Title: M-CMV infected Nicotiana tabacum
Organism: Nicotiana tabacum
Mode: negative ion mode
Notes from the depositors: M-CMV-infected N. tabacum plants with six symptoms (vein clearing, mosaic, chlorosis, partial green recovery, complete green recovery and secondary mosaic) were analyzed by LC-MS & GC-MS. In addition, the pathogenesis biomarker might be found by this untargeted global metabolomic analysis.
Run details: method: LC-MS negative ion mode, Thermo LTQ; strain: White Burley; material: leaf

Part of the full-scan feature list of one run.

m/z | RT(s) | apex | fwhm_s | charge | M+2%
732.6 | 236 | 6.9e2 | 2 | - | -
467.3 | 236 | 6.9e2 | 10 | - | -
278.2 | 236 | 6.0e2 | 5 | - | -
907.4 | 236 | 5.6e2 | 3 | - | -
308.6 | 236 | 5.4e2 | 6 | - | -
368.7 | 236 | 5.3e2 | 5 | - | -
390.9 | 236 | 4.8e2 | 6 | - | -
424.9 | 237 | 3.3e3 | 2 | 1 | 13
201.2 | 237 | 3.0e3 | 3 | 1 | -
264.4 | 237 | 1.2e3 | 5 | - | -
598.6 | 237 | 1.1e3 | 2 | - | -
419.3 | 237 | 9.0e2 | 4 | - | -
485.2 | 237 | 8.3e2 | 3 | - | -
603.0 | 237 | 5.6e2 | 9 | - | -
340.3 | 237 | 5.3e2 | 7 | - | -
440.7 | 237 | 7.5e2 | 4 | - | -
332.7 | 237 | 6.3e2 | 5 | - | -
393.1 | 237 | 5.4e2 | 10 | - | -
323.1 | 237 | 4.9e2 | 16 | - | -
825.3 | 237 | 4.6e2 | 3 | - | -
150.1 | 238 | 2.0e3 | 94 | - | -
601.5 | 238 | 1.5e3 | 3 | - | -
300.4 | 238 | 9.4e2 | 2 | - | -
834.7 | 238 | 8.1e2 | 6 | - | -
612.6 | 238 | 7.4e2 | 4 | - | -
441.0 | 238 | 7.3e2 | 6 | - | -
400.8 | 238 | 7.1e2 | 3 | - | -
389.2 | 238 | 6.7e2 | 9 | - | -
514.5 | 238 | 6.2e2 | 7 | - | -
833.3 | 238 | 5.7e2 | 11 | - | -
380.9 | 238 | 5.4e2 | 6 | - | -
224.3 | 238 | 6.5e2 | 11 | - | -
304.8 | 238 | 5.3e2 | 6 | - | -
590.6 | 238 | 5.0e2 | 5 | - | -
431.2 | 238 | 5.0e2 | 10 | - | -
493.3 | 239 | 5.5e2 | 5 | - | -
658.3 | 239 | 5.0e2 | 3 | - | -
499.0 | 239 | 4.6e2 | 6 | - | -
818.3 | 239 | 3.9e3 | 12 | - | -
289.2 | 239 | 2.1e3 | 2 | - | -
250.4 | 239 | 1.9e3 | 5 | - | -
841.3 | 239 | 1.4e3 | 2 | - | -
842.4 | 239 | 1.2e3 | 3 | - | -
327.5 | 239 | 9.5e2 | 9 | - | -
533.4 | 239 | 8.0e2 | 4 | - | -
863.3 | 239 | 7.1e2 | 3 | - | -
867.3 | 239 | 6.3e2 | 12 | - | -
771.5 | 239 | 5.1e2 | 9 | 1 | -
849.5 | 240 | 2.5e3 | 2 | 1 | 29
805.4 | 240 | 1.8e3 | 2 | - | -
997.3 | 240 | 1.1e3 | 3 | 1 | -
489.4 | 240 | 1.0e3 | 3 | - | -
409.2 | 240 | 1.0e3 | 4 | - | -
802.7 | 240 | 5.1e2 | 3 | - | -
369.2 | 240 | 2.2e3 | 3 | 1 | -
634.5 | 240 | 1.6e3 | 5 | 1 | -
534.4 | 240 | 5.2e2 | 3 | - | -
754.8 | 240 | 4.9e2 | 6 | - | -
817.7 | 241 | 7.7e2 | 8 | - | -
386.6 | 241 | 6.3e2 | 4 | - | -
388.4 | 241 | 5.8e2 | 7 | - | -
266.5 | 241 | 5.6e2 | 2 | - | -
334.5 | 241 | 5.2e2 | 3 | - | -
198.1 | 241 | 3.7e3 | 10 | - | -
291.2 | 241 | 2.2e3 | 2 | 1 | -
846.3 | 241 | 1.6e3 | 4 | - | -
889.1 | 241 | 1.2e3 | 3 | - | -
655.4 | 241 | 1.1e3 | 3 | 1 | -
484.7 | 241 | 7.0e2 | 3 | - | -
479.3 | 241 | 5.1e2 | 9 | - | -
616.1 | 241 | 5.1e2 | 4 | - | -
333.2 | 241 | 4.9e2 | 12 | - | -
474.4 | 242 | 2.7e3 | 3 | - | -
173.1 | 242 | 2.6e3 | 3 | - | -
236.9 | 242 | 1.0e3 | 10 | - | -
407.2 | 242 | 9.3e2 | 5 | - | -
434.4 | 242 | 5.4e2 | 3 | - | -
436.6 | 242 | 5.0e2 | 2 | - | -
88.2 | 242 | 3.2e3 | 12 | - | -
451.3 | 242 | 1.2e3 | 2 | 1 | -
673.3 | 242 | 1.2e3 | 3 | 1 | -
491.3 | 242 | 8.5e2 | 8 | - | -
391.2 | 242 | 8.4e2 | 3 | 1 | -
917.2 | 242 | 6.2e2 | 2 | - | -
334.8 | 242 | 6.0e2 | 9 | - | -
501.1 | 242 | 4.8e2 | 7 | - | -
492.5 | 242 | 4.8e2 | 15 | - | -
577.4 | 243 | 9.6e2 | 3 | - | -
499.2 | 243 | 6.9e2 | 2 | - | -
418.0 | 243 | 5.7e2 | 3 | - | -
607.2 | 243 | 5.1e2 | 10 | - | -
584.6 | 243 | 5.0e2 | 3 | - | -
395.3 | 243 | 2.4e3 | 2 | 1 | -
517.3 | 243 | 2.0e3 | 2 | 1 | -
457.2 | 243 | 6.6e2 | 3 | - | -
597.5 | 243 | 5.9e2 | 18 | - | -
296.4 | 243 | 4.6e2 | 11 | - | -
470.4 | 244 | 2.6e3 | 4 | - | -
264.3 | 244 | 2.4e3 | 3 | - | -
285.2 | 244 | 2.0e3 | 2 | 1 | -
791.5 | 244 | 1.0e3 | 3 | - | -
599.5 | 244 | 6.7e2 | 3 | - | -
968.5 | 244 | 5.5e2 | 4 | - | -
425.3 | 244 | 5.0e2 | 8 | - | -
463.4 | 244 | 4.5e2 | 5 | - | -
265.1 | 244 | 3.5e3 | 4 | 1 | -
326.2 | 244 | 1.3e3 | 3 | - | -
349.1 | 244 | 1.2e3 | 4 | - | -
192.3 | 244 | 1.0e3 | 7 | - | -
304.3 | 244 | 6.1e2 | 6 | - | -
368.6 | 244 | 5.7e2 | 5 | - | -
305.0 | 244 | 5.5e2 | 6 | - | -
348.2 | 244 | 5.2e2 | 4 | - | -
353.2 | 244 | 5.1e2 | 27 | - | -
516.4 | 244 | 4.9e2 | 4 | - | -
144.2 | 245 | 1.7e3 | 12 | - | -
769.4 | 245 | 1.5e3 | 3 | 1 | -
357.1 | 245 | 7.8e2 | 5 | - | -
651.5 | 245 | 6.9e2 | 5 | - | -
303.3 | 245 | 6.5e2 | 7 | - | -
298.2 | 245 | 5.0e2 | 4 | - | -
579.3 | 245 | 4.7e2 | 11 | - | -
388.4 | 245 | 6.0e2 | 5 | - | -
611.4 | 245 | 5.6e2 | 6 | - | -
399.3 | 245 | 5.3e2 | 7 | - | -
728.0 | 245 | 4.8e2 | 5 | - | -
715.1 | 246 | 1.3e3 | 3 | 1 | -
272.6 | 246 | 1.3e3 | 17 | - | -
335.2 | 246 | 1.1e3 | 3 | 1 | -
532.5 | 246 | 5.6e2 | 4 | - | -
258.3 | 246 | 5.6e2 | 4 | - | -
361.1 | 246 | 4.9e2 | 15 | - | -
282.4 | 246 | 1.0e3 | 22 | - | -
382.2 | 246 | 5.6e2 | 3 | - | -
551.5 | 246 | 4.5e2 | 6 | - | -
250.9 | 247 | 2.2e3 | 5 | - | -
177.1 | 247 | 1.4e3 | 85 | - | -
564.9 | 247 | 7.1e2 | 2 | - | -
294.3 | 247 | 5.9e2 | 5 | - | -
831.8 | 247 | 5.4e2 | 5 | - | -
671.3 | 247 | 5.4e2 | 5 | - | -
472.4 | 247 | 3.5e3 | 4 | 1 | -
369.3 | 247 | 2.8e3 | 3 | 1 | -
194.1 | 247 | 5.8e2 | 5 | - | -
481.1 | 247 | 5.5e2 | 5 | - | -
754.8 | 247 | 5.1e2 | 6 | - | -
521.1 | 248 | 1.3e3 | 3 | - | -
128.1 | 248 | 9.4e2 | 14 | - | -
587.1 | 248 | 9.1e2 | 3 | - | -
832.6 | 248 | 7.0e2 | 4 | - | -
347.2 | 248 | 5.9e2 | 7 | - | -
432.4 | 248 | 5.7e2 | 2 | - | -
712.5 | 248 | 5.6e2 | 5 | - | -
691.5 | 248 | 5.5e2 | 6 | - | -
515.3 | 248 | 5.3e2 | 13 | - | -
447.2 | 248 | 2.6e3 | 2 | - | -
967.2 | 248 | 2.3e3 | 4 | - | -
325.2 | 248 | 1.4e3 | 8 | - | -
272.4 | 248 | 9.0e2 | 10 | - | -
389.2 | 248 | 8.5e2 | 5 | - | -
311.3 | 248 | 7.6e2 | 3 | - | -
715.6 | 248 | 7.6e2 | 4 | - | -
237.1 | 248 | 6.8e2 | 3 | - | -
263.1 | 249 | 2.0e3 | 2 | - | -
345.2 | 249 | 1.2e3 | 3 | - | -
248.2 | 249 | 9.5e2 | 2 | - | -
871.4 | 249 | 8.2e2 | 3 | - | -
453.3 | 249 | 6.9e2 | 7 | - | -
625.4 | 249 | 6.7e2 | 2 | - | -
763.5 | 249 | 5.0e2 | 3 | - | -
929.7 | 249 | 4.9e2 | 3 | - | -
749.4 | 249 | 4.8e2 | 4 | - | -
90.3 | 249 | 4.3e3 | 5 | - | -
317.3 | 249 | 2.8e3 | 3 | - | -
933.6 | 249 | 2.6e3 | 3 | - | -
978.5 | 249 | 2.1e3 | 2 | - | -
850.4 | 249 | 2.0e3 | 2 | - | -
849.3 | 249 | 1.8e3 | 3 | - | -
843.3 | 249 | 1.2e3 | 3 | - | -
733.4 | 249 | 9.8e2 | 3 | - | -
316.4 | 249 | 8.8e2 | 4 | - | -
865.5 | 249 | 8.1e2 | 1 | - | -
218.1 | 249 | 8.0e2 | 3 | - | -
615.5 | 249 | 6.2e2 | 1 | - | -
887.4 | 249 | 6.0e2 | 3 | - | -
708.1 | 249 | 5.7e2 | 5 | - | -
545.3 | 249 | 5.5e2 | 7 | - | -
883.5 | 249 | 4.9e2 | 5 | - | -
709.3 | 249 | 4.7e2 | 8 | - | -
203.2 | 250 | 2.6e3 | 3 | - | -
402.2 | 250 | 2.0e3 | 2 | - | -
612.5 | 250 | 1.6e3 | 2 | 1 | -
278.6 | 250 | 1.0e3 | 3 | - | -
663.4 | 250 | 8.5e2 | 3 | - | -
455.3 | 250 | 7.6e2 | 6 | - | -
670.4 | 250 | 6.0e2 | 3 | - | -
965.3 | 250 | 4.8e2 | 6 | - | -
677.3 | 250 | 2.9e3 | 3 | 1 | -
390.1 | 250 | 2.0e3 | 2 | - | -
844.4 | 250 | 1.1e3 | 5 | - | -
